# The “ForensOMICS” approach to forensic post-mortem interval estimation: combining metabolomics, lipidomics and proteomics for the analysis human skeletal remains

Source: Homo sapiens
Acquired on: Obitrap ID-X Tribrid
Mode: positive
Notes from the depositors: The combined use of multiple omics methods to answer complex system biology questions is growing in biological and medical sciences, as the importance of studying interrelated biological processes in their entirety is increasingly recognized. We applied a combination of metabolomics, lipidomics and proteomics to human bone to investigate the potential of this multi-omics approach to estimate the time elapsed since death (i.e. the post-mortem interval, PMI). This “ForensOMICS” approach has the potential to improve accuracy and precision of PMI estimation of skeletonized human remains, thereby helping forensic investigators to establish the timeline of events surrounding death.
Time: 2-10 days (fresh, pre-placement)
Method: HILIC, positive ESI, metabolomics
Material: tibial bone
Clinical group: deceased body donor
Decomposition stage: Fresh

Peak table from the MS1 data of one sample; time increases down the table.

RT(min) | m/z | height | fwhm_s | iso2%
8.12 | 376.806 | 5.6e4 | 5 | -
8.12 | 272.850 | 5.3e4 | 5 | -
8.12 | 422.143 | 5.2e4 | 5 | -
8.12 | 644.380 | 5.0e4 | 11 | -
8.12 | 438.777 | 5.0e4 | 5 | -
8.12 | 688.406 | 4.8e4 | 12 | -
8.12 | 384.188 | 4.1e4 | 5 | -
8.13 | 374.808 | 1.5e5 | 5 | -
8.13 | 546.727 | 1.4e5 | 6 | -
8.13 | 798.610 | 1.2e5 | 5 | -
8.13 | 966.533 | 1.2e5 | 4 | -
8.13 | 882.571 | 1.1e5 | 5 | -
8.13 | 714.649 | 1.1e5 | 5 | -
8.13 | 921.553 | 9.4e4 | 4 | 32
8.13 | 946.561 | 8.2e4 | 8 | -
8.13 | 146.105 | 7.2e4 | 5 | -
8.13 | 462.766 | 7.1e4 | 5 | -
8.13 | 965.535 | 7.0e4 | 3 | -
8.13 | 294.843 | 6.6e4 | 5 | -
8.13 | 630.688 | 5.7e4 | 6 | -
8.13 | 920.554 | 5.0e4 | 5 | -
8.15 | 141.958 | 1.5e5 | 4 | -
8.15 | 182.985 | 8.0e4 | 3 | -
8.15 | 173.460 | 8.0e4 | 7 | -
8.15 | 141.983 | 6.4e4 | 3 | -
8.15 | 658.898 | 5.7e4 | 12 | -
8.15 | 746.950 | 4.9e4 | 13 | -
8.15 | 733.657 | 4.5e4 | 6 | -
8.16 | 724.435 | 6.5e4 | 11 | -
8.16 | 647.931 | 6.0e4 | 12 | -
8.16 | 636.884 | 5.7e4 | 12 | -
8.16 | 614.370 | 5.2e4 | 10 | -
8.16 | 680.911 | 5.1e4 | 13 | -
8.16 | 713.970 | 5.1e4 | 15 | -
8.16 | 768.461 | 5.0e4 | 13 | -
8.16 | 692.459 | 4.3e4 | 15 | -
8.16 | 622.367 | 4.3e4 | 9 | -
8.17 | 526.756 | 1.7e5 | 9 | -
8.17 | 442.795 | 1.3e5 | 9 | -
8.17 | 694.678 | 1.0e5 | 9 | -
8.17 | 778.639 | 9.6e4 | 8 | -
8.17 | 862.600 | 7.8e4 | 8 | -
8.17 | 864.599 | 6.3e4 | 8 | -
8.17 | 780.637 | 5.7e4 | 8 | -
8.17 | 790.474 | 5.2e4 | 9 | -
8.17 | 696.677 | 4.9e4 | 8 | -
8.17 | 948.559 | 4.6e4 | 7 | -
8.18 | 610.717 | 8.9e4 | 9 | -
8.18 | 205.097 | 8.0e4 | 5 | -
8.18 | 612.715 | 6.1e4 | 9 | -
8.18 | 444.794 | 4.6e4 | 9 | -
8.19 | 528.754 | 8.2e4 | 9 | -
8.19 | 358.834 | 6.6e4 | 11 | -
8.19 | 281.008 | 5.8e4 | 5 | -
8.20 | 280.105 | 1.6e5 | 4 | -
8.20 | 453.209 | 1.5e5 | 15 | -
8.20 | 188.070 | 1.5e5 | 5 | -
8.20 | 242.149 | 1.4e5 | 5 | -
8.20 | 365.157 | 1.4e5 | 12 | -
8.20 | 541.261 | 9.7e4 | 14 | -
8.20 | 277.104 | 9.2e4 | 11 | -
8.20 | 724.937 | 5.5e4 | 7 | -
8.20 | 757.996 | 4.5e4 | 15 | -
8.21 | 691.957 | 5.6e4 | 15 | -
8.22 | 274.872 | 3.0e5 | 11 | -
8.22 | 126.055 | 2.8e5 | 8 | -
8.22 | 112.895 | 1.3e5 | 6 | -
8.22 | 510.782 | 9.6e4 | 3 | -
8.22 | 264.844 | 8.4e4 | 5 | -
8.22 | 190.911 | 7.6e4 | 11 | -
8.22 | 266.841 | 6.9e4 | 3 | -
8.22 | 426.821 | 6.7e4 | 3 | -
8.22 | 276.871 | 6.6e4 | 9 | -
8.22 | 512.780 | 4.2e4 | 2 | -
8.23 | 172.144 | 1.0e5 | 4 | -
8.24 | 184.985 | 2.3e5 | 4 | -
8.24 | 139.987 | 1.9e5 | 3 | -
8.24 | 141.958 | 1.2e5 | 5 | -
8.24 | 143.958 | 9.5e4 | 3 | -
8.24 | 186.980 | 9.1e4 | 5 | -
8.24 | 141.983 | 8.2e4 | 3 | -
8.24 | 182.985 | 7.3e4 | 7 | -
8.24 | 161.969 | 7.0e4 | 4 | -
8.25 | 258.899 | 9.6e4 | 3 | -
8.25 | 494.810 | 9.5e4 | 3 | -
8.25 | 140.995 | 8.7e4 | 3 | -
8.25 | 592.752 | 5.7e4 | 3 | -
8.25 | 537.745 | 5.1e4 | 2 | -
8.25 | 414.198 | 4.9e4 | 5 | -
8.26 | 410.203 | 6.3e4 | 5 | -
8.26 | 305.171 | 4.4e4 | 4 | -
8.27 | 203.138 | 1.8e5 | 4 | -
8.28 | 814.072 | 1.1e5 | 3 | -
8.28 | 481.240 | 9.7e4 | 5 | -
8.31 | 186.123 | 2.6e5 | 4 | -
8.31 | 313.197 | 9.3e4 | 5 | -
8.32 | 286.175 | 1.4e5 | 4 | -
8.32 | 131.117 | 1.4e5 | 5 | -
8.32 | 114.091 | 7.9e4 | 5 | -
8.32 | 563.401 | 4.8e4 | 11 | -
8.33 | 329.145 | 4.9e4 | 6 | -
8.33 | 594.444 | 4.7e4 | 8 | -
8.33 | 301.197 | 4.4e4 | 6 | -
8.34 | 242.160 | 9.3e4 | 4 | -
8.34 | 216.134 | 8.9e4 | 3 | -
8.34 | 141.077 | 5.3e4 | 4 | -
8.35 | 242.925 | 5.3e4 | 9 | -
8.36 | 254.160 | 7.8e4 | 5 | -
8.36 | 106.086 | 5.6e4 | 4 | -
8.38 | 709.444 | 1.0e5 | 2 | -
8.38 | 756.031 | 8.8e4 | 2 | -
8.38 | 646.467 | 5.6e4 | 2 | -
8.38 | 901.623 | 5.1e4 | 2 | -
8.38 | 523.335 | 4.8e4 | 5 | -
8.38 | 949.722 | 4.7e4 | 2 | -
8.38 | 342.212 | 4.3e4 | 5 | -
8.40 | 141.958 | 6.2e4 | 5 | -
8.44 | 441.209 | 2.4e5 | 5 | -
8.44 | 388.254 | 2.3e5 | 21 | -
8.44 | 140.068 | 1.7e5 | 3 | -
8.44 | 564.357 | 1.5e5 | 16 | -
8.44 | 571.929 | 1.4e5 | 26 | -
8.44 | 579.425 | 1.3e5 | 26 | -
8.44 | 328.232 | 1.2e5 | 3 | -
8.44 | 704.509 | 1.1e5 | 6 | -
8.44 | 372.259 | 1.1e5 | 3 | -
8.44 | 726.523 | 1.1e5 | 3 | -
8.44 | 226.154 | 1.0e5 | 3 | -
8.44 | 271.176 | 9.7e4 | 4 | -
8.44 | 731.959 | 8.7e4 | 2 | -
8.44 | 563.067 | 8.6e4 | 2 | -
8.44 | 257.146 | 8.4e4 | 2 | -
8.44 | 463.191 | 8.1e4 | 4 | -
8.44 | 460.311 | 8.0e4 | 6 | -
8.44 | 345.213 | 7.6e4 | 4 | -
8.44 | 504.337 | 7.4e4 | 4 | -
8.44 | 173.460 | 7.3e4 | 4 | -
8.44 | 778.045 | 7.2e4 | 6 | -
8.44 | 660.483 | 6.9e4 | 37 | -
8.44 | 156.042 | 6.8e4 | 3 | -
8.44 | 240.180 | 6.7e4 | 6 | -
8.44 | 493.649 | 6.5e4 | 3 | -
8.44 | 300.201 | 5.9e4 | 31 | -
8.44 | 687.932 | 5.7e4 | 24 | -
8.44 | 843.582 | 5.5e4 | 3 | -
8.44 | 756.532 | 5.5e4 | 2 | -
8.44 | 235.164 | 5.0e4 | 3 | -
8.44 | 508.325 | 4.8e4 | 25 | -
8.44 | 710.447 | 4.8e4 | 2 | -
8.44 | 118.448 | 4.7e4 | 5 | -
8.44 | 521.335 | 4.7e4 | 17 | -
8.44 | 622.104 | 4.3e4 | 6 | -
8.44 | 486.267 | 4.2e4 | 4 | -
8.44 | 435.223 | 4.1e4 | 3 | -
8.45 | 117.725 | 5.0e4 | 5 | -
8.45 | 400.182 | 4.7e4 | 5 | -
8.45 | 775.483 | 4.4e4 | 13 | -
8.46 | 176.139 | 7.8e4 | 6 | -
8.48 | 354.213 | 7.2e4 | 4 | -
8.48 | 665.919 | 4.4e4 | 19 | -
8.48 | 372.235 | 4.2e4 | 3 | -
8.49 | 593.441 | 2.6e5 | 9 | -
8.49 | 432.279 | 2.5e5 | 26 | -
8.49 | 637.467 | 2.5e5 | 26 | -
8.49 | 476.306 | 2.4e5 | 12 | -
8.49 | 520.331 | 1.8e5 | 28 | -
8.49 | 748.033 | 1.7e5 | 11 | -
8.49 | 645.465 | 1.6e5 | 9 | -
8.49 | 733.516 | 1.5e5 | 9 | -
8.49 | 770.046 | 1.5e5 | 16 | -
8.49 | 549.916 | 1.3e5 | 10 | -
8.49 | 755.529 | 1.1e5 | 6 | -
8.49 | 557.412 | 1.0e5 | 16 | -
8.49 | 835.584 | 8.9e4 | 8 | -
8.49 | 303.883 | 8.9e4 | 4 | -
8.49 | 513.386 | 8.0e4 | 10 | -
8.49 | 327.200 | 7.4e4 | 7 | -
8.49 | 948.717 | 6.9e4 | 13 | -
8.49 | 523.000 | 6.7e4 | 7 | -
8.49 | 537.675 | 6.7e4 | 2 | -
8.49 | 216.145 | 6.3e4 | 4 | -
8.49 | 814.574 | 6.3e4 | 10 | -
8.49 | 284.206 | 6.3e4 | 6 | -
8.49 | 797.496 | 6.0e4 | 3 | -
8.49 | 535.900 | 5.6e4 | 28 | -
8.49 | 816.639 | 5.5e4 | 11 | -
8.49 | 668.481 | 5.3e4 | 11 | -
8.49 | 337.186 | 5.1e4 | 7 | -
8.49 | 709.945 | 5.0e4 | 12 | -
8.49 | 684.560 | 4.9e4 | 3 | -
8.49 | 602.441 | 4.6e4 | 2 | -
8.49 | 753.972 | 4.6e4 | 6 | -
8.49 | 819.510 | 4.2e4 | 7 | -
8.49 | 705.319 | 4.1e4 | 4 | -
8.50 | 117.138 | 1.8e5 | 13 | -
8.52 | 126.054 | 1.9e5 | 4 | -
8.53 | 513.887 | 4.2e4 | 10 | -
8.54 | 747.532 | 2.2e5 | 9 | -
8.54 | 173.459 | 1.5e5 | 3 | -
8.54 | 623.451 | 1.4e5 | 19 | -
8.54 | 667.477 | 1.4e5 | 11 | -
8.54 | 200.139 | 9.4e4 | 4 | -
8.54 | 283.174 | 9.3e4 | 44 | -
8.54 | 731.456 | 7.3e4 | 5 | -
8.54 | 305.156 | 7.0e4 | 2 | -
8.54 | 753.469 | 6.9e4 | 10 | -
8.54 | 880.112 | 6.8e4 | 2 | -
8.54 | 552.685 | 6.7e4 | 4 | -
8.54 | 799.555 | 6.6e4 | 3 | -
8.54 | 304.299 | 6.6e4 | 16 | -
8.54 | 244.165 | 6.3e4 | 3 | -
8.54 | 512.245 | 6.1e4 | 5 | -
8.54 | 904.691 | 6.1e4 | 9 | -
8.54 | 992.742 | 5.8e4 | 10 | -
8.54 | 643.906 | 5.8e4 | 5 | -
8.54 | 690.493 | 5.8e4 | 2 | -
8.54 | 349.183 | 5.7e4 | 3 | -
8.54 | 577.365 | 5.4e4 | 5 | -
8.54 | 538.009 | 5.2e4 | 10 | -
8.54 | 638.971 | 4.8e4 | 2 | -
8.54 | 401.261 | 4.6e4 | 8 | -
8.54 | 482.404 | 4.3e4 | 3 | -
8.54 | 821.568 | 4.2e4 | 14 | -
8.54 | 599.880 | 4.1e4 | 12 | -
8.55 | 306.892 | 1.4e5 | 4 | -
8.55 | 186.980 | 9.2e4 | 8 | -
8.55 | 609.297 | 9.0e4 | 5 | -
8.55 | 161.969 | 6.4e4 | 6 | -
8.55 | 308.887 | 5.6e4 | 7 | -
8.58 | 145.097 | 2.7e5 | 43 | -
8.58 | 667.979 | 1.2e5 | 5 | -
8.58 | 345.144 | 1.1e5 | 3 | -
8.58 | 535.399 | 9.7e4 | 29 | -
8.58 | 538.261 | 9.4e4 | 5 | -
8.58 | 687.430 | 7.6e4 | 5 | -
8.58 | 557.913 | 7.2e4 | 22 | -
8.58 | 860.664 | 6.4e4 | 6 | -
8.58 | 572.431 | 6.3e4 | 8 | -
8.58 | 491.373 | 6.0e4 | 10 | -
8.58 | 230.151 | 5.3e4 | 5 | -
8.58 | 578.077 | 5.2e4 | 9 | -
8.58 | 740.462 | 5.0e4 | 22 | -
8.58 | 772.612 | 4.8e4 | 7 | -
8.58 | 734.519 | 4.7e4 | 6 | -
8.58 | 389.257 | 4.2e4 | 17 | -
8.62 | 703.505 | 2.6e5 | 4 | -
8.62 | 725.518 | 2.5e5 | 5 | -
8.62 | 173.458 | 1.4e5 | 6 | -
8.62 | 645.965 | 1.1e5 | 4 | -
8.62 | 505.389 | 9.9e4 | 5 | -
8.62 | 652.409 | 9.6e4 | 9 | -
8.62 | 696.435 | 7.1e4 | 5 | -
8.62 | 215.138 | 6.8e4 | 3 | -
8.62 | 607.428 | 6.5e4 | 6 | -
8.62 | 876.657 | 6.3e4 | 3 | -
8.62 | 552.350 | 6.3e4 | 7 | -
8.62 | 583.282 | 5.7e4 | 6 | -
8.62 | 313.186 | 5.2e4 | 6 | -
8.62 | 428.249 | 5.0e4 | 4 | -
8.62 | 508.659 | 5.0e4 | 4 | -
8.62 | 511.326 | 4.5e4 | 5 | -
8.62 | 493.983 | 4.4e4 | 4 | -
8.62 | 727.023 | 4.2e4 | 5 | -
8.63 | 659.479 | 2.5e5 | 4 | -
8.63 | 681.492 | 2.5e5 | 16 | -
8.63 | 615.453 | 2.5e5 | 26 | -
8.63 | 571.427 | 2.0e5 | 5 | -
8.63 | 163.109 | 1.9e5 | 5 | -
8.63 | 593.942 | 1.9e5 | 4 | -
8.63 | 173.462 | 1.8e5 | 2 | -
8.63 | 769.544 | 1.7e5 | 9 | -
8.63 | 184.094 | 1.7e5 | 5 | -
8.63 | 711.502 | 1.7e5 | 5 | -
8.63 | 549.414 | 1.6e5 | 5 | -
8.63 | 144.101 | 1.5e5 | 5 | -
8.63 | 344.227 | 1.4e5 | 31 | -
8.63 | 791.557 | 1.3e5 | 4 | -
8.63 | 689.490 | 1.2e5 | 4 | -
8.63 | 665.417 | 1.1e5 | 2 | -
8.63 | 162.695 | 1.1e5 | 5 | -
8.63 | 161.533 | 1.0e5 | 3 | -
8.63 | 342.213 | 9.2e4 | 5 | -
8.63 | 643.404 | 8.7e4 | 4 | -
8.63 | 799.554 | 8.7e4 | 3 | -
8.63 | 775.482 | 8.4e4 | 2 | -
8.63 | 161.528 | 8.2e4 | 3 | -
8.63 | 548.391 | 8.1e4 | 3 | -
8.63 | 857.596 | 7.9e4 | 7 | -
8.63 | 192.138 | 7.6e4 | 32 | -
8.63 | 186.980 | 7.5e4 | 3 | -
8.63 | 599.378 | 7.3e4 | 6 | -
8.63 | 433.283 | 6.3e4 | 5 | -
8.63 | 102.091 | 6.0e4 | 4 | -
8.63 | 477.309 | 5.9e4 | 5 | -
8.63 | 563.402 | 5.9e4 | 6 | -
8.63 | 567.025 | 5.8e4 | 9 | -
8.63 | 437.235 | 4.6e4 | 11 | -
8.63 | 611.051 | 4.6e4 | 4 | -
8.63 | 728.587 | 4.6e4 | 14 | -
8.63 | 441.208 | 4.4e4 | 4 | -
8.63 | 580.428 | 4.3e4 | 5 | -
8.63 | 440.213 | 4.3e4 | 3 | -
8.64 | 306.891 | 1.9e5 | 3 | -
8.64 | 103.039 | 9.5e4 | 4 | -
8.64 | 143.959 | 9.0e4 | 3 | -
8.64 | 162.699 | 8.2e4 | 3 | -
8.64 | 140.995 | 7.2e4 | 4 | -
8.64 | 427.813 | 7.0e4 | 9 | -
8.64 | 141.983 | 6.2e4 | 5 | -
8.64 | 470.811 | 5.9e4 | 5 | -
8.64 | 521.770 | 5.8e4 | 3 | -
8.64 | 308.887 | 5.8e4 | 4 | -
8.64 | 494.810 | 5.6e4 | 4 | -
8.65 | 416.285 | 8.7e4 | 6 | -
8.65 | 393.209 | 4.8e4 | 6 | -
8.65 | 483.376 | 4.6e4 | 17 | -
8.66 | 162.121 | 2.6e5 | 5 | -
8.66 | 637.968 | 2.1e5 | 5 | -
8.66 | 601.437 | 1.7e5 | 5 | -
8.66 | 527.401 | 1.5e5 | 17 | -
8.66 | 608.384 | 1.2e5 | 5 | -
8.66 | 125.986 | 1.1e5 | 38 | -
8.66 | 813.570 | 1.1e5 | 7 | -
8.66 | 777.541 | 8.5e4 | 5 | -
8.66 | 563.067 | 8.4e4 | 2 | -
8.66 | 189.123 | 8.1e4 | 6 | -
8.66 | 522.999 | 7.9e4 | 5 | -
8.66 | 505.890 | 7.7e4 | 10 | -
8.66 | 162.089 | 7.4e4 | 5 | -
8.66 | 621.391 | 7.3e4 | 17 | -
8.66 | 731.455 | 6.8e4 | 5 | -
8.66 | 581.701 | 6.6e4 | 5 | -
8.66 | 577.742 | 5.7e4 | 6 | -
8.66 | 555.351 | 5.5e4 | 7 | -
8.66 | 592.417 | 5.1e4 | 4 | -
8.67 | 162.123 | 7.1e4 | 6 | -
8.70 | 385.171 | 8.4e4 | 5 | -
8.70 | 117.102 | 7.8e4 | 3 | -
8.70 | 229.144 | 5.0e4 | 4 | -
8.70 | 100.075 | 4.2e4 | 5 | -
8.72 | 113.107 | 7.1e4 | 6 | -
8.72 | 328.197 | 5.0e4 | 5 | -
8.73 | 320.171 | 1.5e5 | 3 | -
8.73 | 115.086 | 5.5e4 | 6 | -
8.76 | 383.229 | 4.6e4 | 6 | -
8.77 | 130.159 | 2.8e5 | 4 | -
8.77 | 356.228 | 4.6e4 | 5 | -
8.78 | 138.055 | 2.8e5 | 4 | -
8.78 | 339.202 | 8.0e4 | 9 | -
8.78 | 186.087 | 4.5e4 | 3 | -
8.79 | 257.160 | 8.4e4 | 4 | -
8.79 | 400.182 | 7.0e4 | 5 | -
8.79 | 175.118 | 4.9e4 | 5 | -
8.79 | 169.169 | 4.6e4 | 14 | -
8.80 | 130.159 | 2.9e5 | 5 | -
8.84 | 242.149 | 8.0e4 | 5 | -
8.86 | 228.145 | 5.8e4 | 4 | -
8.87 | 272.160 | 1.2e5 | 4 | -
8.87 | 223.107 | 6.1e4 | 4 | -
8.87 | 220.934 | 5.5e4 | 18 | -
8.87 | 778.043 | 5.1e4 | 2 | -
8.90 | 216.922 | 1.2e5 | 5 | -
8.90 | 288.921 | 1.1e5 | 9 | -
8.90 | 279.142 | 8.0e4 | 8 | -
8.90 | 352.897 | 5.5e4 | 4 | -
8.90 | 424.896 | 4.6e4 | 4 | -
8.90 | 218.919 | 4.3e4 | 5 | -
8.91 | 621.840 | 1.1e5 | 3 | -
8.91 | 420.884 | 1.0e5 | 4 | -
8.91 | 488.871 | 8.7e4 | 4 | -
8.91 | 624.845 | 8.5e4 | 3 | -
8.91 | 556.858 | 7.0e4 | 4 | -
8.91 | 692.833 | 6.4e4 | 3 | -
8.91 | 760.820 | 5.5e4 | 10 | -
8.91 | 485.866 | 5.0e4 | 3 | -
8.92 | 130.159 | 2.9e5 | 16 | -
8.92 | 173.461 | 2.0e5 | 4 | -
8.92 | 261.130 | 9.5e4 | 9 | -
8.92 | 757.814 | 6.0e4 | 3 | -
8.92 | 867.815 | 5.6e4 | 2 | -
8.92 | 828.807 | 5.4e4 | 3 | -
8.93 | 217.104 | 1.2e5 | 9 | -
8.93 | 901.809 | 4.8e4 | 3 | -
8.94 | 282.119 | 2.2e5 | 4 | -
8.94 | 131.081 | 6.3e4 | 5 | -
8.94 | 370.220 | 5.5e4 | 4 | -
8.95 | 975.313 | 1.6e5 | 6 | -
8.95 | 839.337 | 1.4e5 | 6 | -
8.95 | 485.282 | 7.1e4 | 4 | -
8.95 | 449.211 | 5.5e4 | 4 | -
8.95 | 238.116 | 5.2e4 | 5 | -
8.95 | 359.240 | 5.0e4 | 6 | -
8.95 | 184.094 | 4.9e4 | 6 | -
8.95 | 447.292 | 4.6e4 | 8 | -
8.95 | 538.309 | 4.5e4 | 3 | -
8.96 | 309.153 | 2.5e5 | 4 | -
8.96 | 873.331 | 1.7e5 | 6 | -
8.96 | 305.156 | 1.1e5 | 9 | -
8.96 | 205.069 | 8.7e4 | 4 | -
8.96 | 226.166 | 4.8e4 | 4 | -
